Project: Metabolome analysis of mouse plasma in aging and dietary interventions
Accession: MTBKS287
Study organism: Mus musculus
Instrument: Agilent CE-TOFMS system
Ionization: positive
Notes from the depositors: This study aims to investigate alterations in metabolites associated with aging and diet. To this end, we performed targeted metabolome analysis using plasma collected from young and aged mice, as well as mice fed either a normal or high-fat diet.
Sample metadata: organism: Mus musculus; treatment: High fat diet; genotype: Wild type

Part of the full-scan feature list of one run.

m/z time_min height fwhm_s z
182.033 32.84 3.2e3 31 -
165.008 32.84 2.6e3 8 -
68.072 32.86 2.9e3 7 -
65.958 32.90 9.1e3 7 -
51.105 32.90 2.3e3 9 -
66.024 32.91 8.9e3 5 -
129.033 32.91 8.0e3 14 -
68.022 32.91 3.9e3 4 -
297.245 32.92 2.3e3 3 -
107.069 32.93 3.6e3 3 -
311.254 32.94 4.8e3 27 -
129.029 32.98 8.6e3 9 -
116.996 32.98 5.1e3 5 -
425.220 32.99 6.7e3 4 -
66.230 33.00 8.4e3 11 -
107.072 33.00 3.5e3 23 -
425.212 33.01 6.7e3 15 -
162.991 33.01 4.3e3 17 -
135.028 33.01 3.5e3 20 -
101.009 33.01 2.4e3 38 -
201.112 33.01 2.4e3 7 -
165.014 33.01 2.4e3 9 -
251.080 33.01 2.4e3 5 -
116.986 33.03 4.8e3 5 -
67.351 33.03 2.4e3 7 -
429.319 33.03 2.4e3 399 -
83.150 33.04 2.5e3 13 -
68.022 33.06 4.1e3 8 -
93.051 33.06 3.4e3 9 -
67.190 33.07 3.0e3 7 -
267.228 33.07 2.2e3 15 -
107.069 33.08 3.7e3 7 -
66.808 33.09 3.9e3 6 -
97.212 33.09 2.4e3 9 -
84.073 33.10 2.2e3 5 -
66.799 33.13 3.9e3 6 -
66.521 33.17 5.4e3 7 -
64.016 33.17 2.9e3 37 -
66.559 33.18 4.8e3 4 -
297.245 33.18 2.6e3 15 -
93.053 33.19 3.3e3 8 -
67.399 33.19 2.6e3 8 -
251.073 33.20 3.0e3 67 -
162.995 33.21 3.3e3 8 -
66.832 33.22 3.6e3 5 -
125.039 33.22 2.9e3 24 -
66.983 33.24 3.4e3 9 -
83.149 33.24 2.6e3 10 -
97.211 33.24 2.4e3 9 -
66.029 33.26 8.6e3 6 -
425.219 33.26 6.6e3 14 -
165.015 33.26 2.7e3 8 -
182.033 33.27 3.6e3 76 -
66.409 33.28 6.2e3 7 -
385.298 33.28 2.2e3 5 -
87.077 33.29 2.3e3 7 -
66.024 33.30 8.7e3 3 -
153.031 33.33 7.7e3 7 -
93.050 33.33 3.8e3 21 -
164.985 33.33 2.2e3 8 -
297.238 33.34 3.1e3 17 -
67.475 33.36 2.3e3 7 -
66.019 33.37 8.5e3 4 -
153.035 33.37 7.4e3 9 -
425.219 33.40 6.6e3 7 -
165.008 33.40 2.4e3 5 -
64.020 33.40 2.3e3 5 -
66.484 33.41 5.4e3 5 -
162.991 33.41 4.5e3 27 -
67.408 33.41 2.4e3 10 -
84.077 33.41 2.3e3 61 -
267.234 33.41 2.3e3 27 -
66.756 33.42 3.9e3 7 -
66.029 33.43 8.4e3 11 -
107.069 33.46 3.4e3 11 -
66.427 33.47 5.4e3 4 -
51.106 33.47 2.3e3 42 -
165.015 33.49 2.6e3 5 -
67.190 33.53 3.4e3 6 -
68.076 33.53 2.6e3 8 -
66.681 33.54 4.2e3 5 -
122.059 33.54 2.5e3 137 -
297.245 33.54 2.4e3 6 -
425.213 33.56 6.1e3 7 -
66.752 33.57 4.0e3 6 -
64.979 33.57 2.7e3 9 -
66.230 33.58 7.9e3 7 -
153.031 33.59 7.6e3 9 -
165.007 33.60 2.7e3 7 -
84.959 33.60 2.7e3 13 -
153.035 33.61 7.0e3 31 -
66.832 33.61 3.7e3 7 -
93.053 33.61 3.5e3 3 -
107.069 33.61 3.5e3 6 -
66.024 33.62 8.7e3 5 -
162.995 33.62 3.7e3 8 -
67.323 33.62 2.7e3 4 -
67.484 33.62 2.2e3 3 -
201.112 33.63 2.5e3 36 -
83.149 33.64 2.7e3 16 -
